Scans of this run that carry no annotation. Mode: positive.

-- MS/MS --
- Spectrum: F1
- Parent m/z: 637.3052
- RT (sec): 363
                 mz  relative abundance
           637.3051                 279
           635.2910                  21
           583.2490                  60
           582.2457                 338
           581.2416                1000
           526.1807                 116
           525.1779                 356
           470.1166                  21
           469.1139                  82
           394.0838                  60
           393.0799                 349
           338.0184                  41
           337.0144                 339
           295.0978                  21
           239.0323                  54
           147.0938                  80

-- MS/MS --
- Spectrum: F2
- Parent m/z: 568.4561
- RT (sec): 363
                 mz  relative abundance
           568.4547                 262
           394.3603                  39
           370.3523                  21
           369.3478                 256
           368.3447                1000
           328.3112                  30
           312.2886                  75
           311.2852                 338
           123.0914                 177
           102.0637                  81

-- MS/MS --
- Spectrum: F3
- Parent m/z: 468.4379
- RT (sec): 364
                 mz  relative abundance
           468.4362                 553
           466.2921                  21
           453.3333                 106
           412.3675                  31
           394.3601                  28
           369.3471                 296
           368.3446                1000
           329.3153                  57
           328.3123                 174
           313.2916                  31
           312.2863                 203
           311.2841                 663
           135.0927                  30
           123.0913                  60
           109.0742                  60
           102.0638                  92
            95.0564                  39
            81.0371                  25

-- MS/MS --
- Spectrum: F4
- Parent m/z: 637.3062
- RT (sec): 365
                 mz  relative abundance
           637.3059                 279
           583.2477                  60
           582.2452                 349
           581.2421                1000
           526.1812                 115
           525.1783                 410
           470.1158                  23
           469.1141                  89
           394.0824                  70
           393.0799                 389
           338.0181                  48
           337.0149                 389
           295.0988                  24
           239.0320                  53
           147.0941                  86

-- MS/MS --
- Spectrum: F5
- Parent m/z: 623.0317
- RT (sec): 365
                 mz  relative abundance
           623.0321                1000
           558.0160                 308
           541.0062                  89
           540.0046                 923
           477.9865                 365
           475.9905                 181
           457.9796                  51
           455.9832                 172
           415.9668                 122
           413.9695                 114
           393.9636                 191
           351.9519                  90
           331.9445                 114
           289.9312                  67
           269.9232                  53

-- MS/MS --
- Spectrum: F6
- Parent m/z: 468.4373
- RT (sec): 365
                 mz  relative abundance
           468.4384                 485
           466.3356                  34
           454.3386                  32
           453.3349                  49
           412.3798                  31
           370.3488                  41
           369.3464                 343
           368.3452                1000
           328.3121                 169
           312.2870                 128
           311.2834                 537
           149.1099                  27
           121.0747                  31
           119.0605                  27
           109.0730                  39
           102.0628                 149
            95.0545                  31
            85.0368                  26

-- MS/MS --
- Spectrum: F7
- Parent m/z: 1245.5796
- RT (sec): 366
                 mz  relative abundance
           659.2831                  33
           638.3122                  34
           637.3072                  92
           615.4244                  32
           611.2734                  89
           610.2756                 454
           609.2697                1000
           608.2589                 155
           607.2549                 404
           593.2729                  47
           591.2573                 110
           429.3691                  59
           412.3633                  92
           411.3574                 263
           394.3533                  45
           393.3452                  93
           184.0535                  36
           147.0201                  36

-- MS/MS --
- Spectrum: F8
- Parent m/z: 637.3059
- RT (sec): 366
                 mz  relative abundance
           637.3055                 282
           583.2479                  66
           582.2449                 336
           581.2416                1000
           527.1828                  21
           526.1807                 126
           525.1776                 435
           470.1167                  23
           469.1137                  95
           394.0827                  67
           393.0799                 415
           338.0189                  44
           337.0146                 386
           295.0984                  24
           239.0317                  55
           189.1452                  20
           147.0941                  91

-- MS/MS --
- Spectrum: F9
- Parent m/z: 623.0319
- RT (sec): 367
                 mz  relative abundance
           623.0312                1000
           621.3118                 143
           558.0151                 274
           541.0054                  88
           540.0039                 813
           477.9865                 321
           475.9895                 179
           457.9802                  41
           455.9826                 143
           415.9666                 100
           413.9705                 110
           393.9645                 152
           353.9476                  35
           351.9514                  65
           333.9402                  40
           331.9441                  85
           289.9309                  55
           269.9239                  36

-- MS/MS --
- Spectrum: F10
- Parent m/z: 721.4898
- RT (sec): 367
                 mz  relative abundance
           719.4756                1000
           718.4966                 358
           687.4834                 126
           633.3964                 144
           591.3499                 314
           589.3347                 159
           577.3690                 232
           575.3884                 216
           562.3779                 165
           561.3781                 497
           559.3923                 127
           559.3590                 161
           479.2562                 117
           447.2284                 206
           423.2314                 176
           405.2187                 124
           295.1397                 121
           184.0545                 328

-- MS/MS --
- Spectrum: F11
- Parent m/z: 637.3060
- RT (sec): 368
                 mz  relative abundance
           637.3043                 290
           635.4340                  80
           635.2876                 123
           634.4713                  91
           634.4349                  53
           583.2465                  62
           582.2455                 363
           581.2417                1000
           552.2685                  84
           526.1830                 100
           525.1754                 422
           469.1174                  91
           394.0837                  95
           393.0797                 373
           338.0151                  41
           337.0141                 323
           239.0346                  51
           147.0942                 129

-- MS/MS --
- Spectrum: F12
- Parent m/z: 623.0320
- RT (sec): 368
                 mz  relative abundance
           623.0319                1000
           621.3103                 114
           591.2570                  97
           558.0156                 310
           549.2503                  54
           541.0059                 119
           540.0045                 888
           536.2410                  67
           531.2378                  59
           477.9859                 324
           475.9897                 194
           455.9832                 189
           415.9662                 133
           413.9713                 137
           393.9644                 212
           351.9514                  70
           331.9464                  88
           289.9312                  53

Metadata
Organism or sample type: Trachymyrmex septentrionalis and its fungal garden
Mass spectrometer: impact HD
Extract: dichloromethane:methanol 2:1
Material: fungus garden
Latitude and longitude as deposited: 39.71 N, 74.56 W
Chamber: top
Title: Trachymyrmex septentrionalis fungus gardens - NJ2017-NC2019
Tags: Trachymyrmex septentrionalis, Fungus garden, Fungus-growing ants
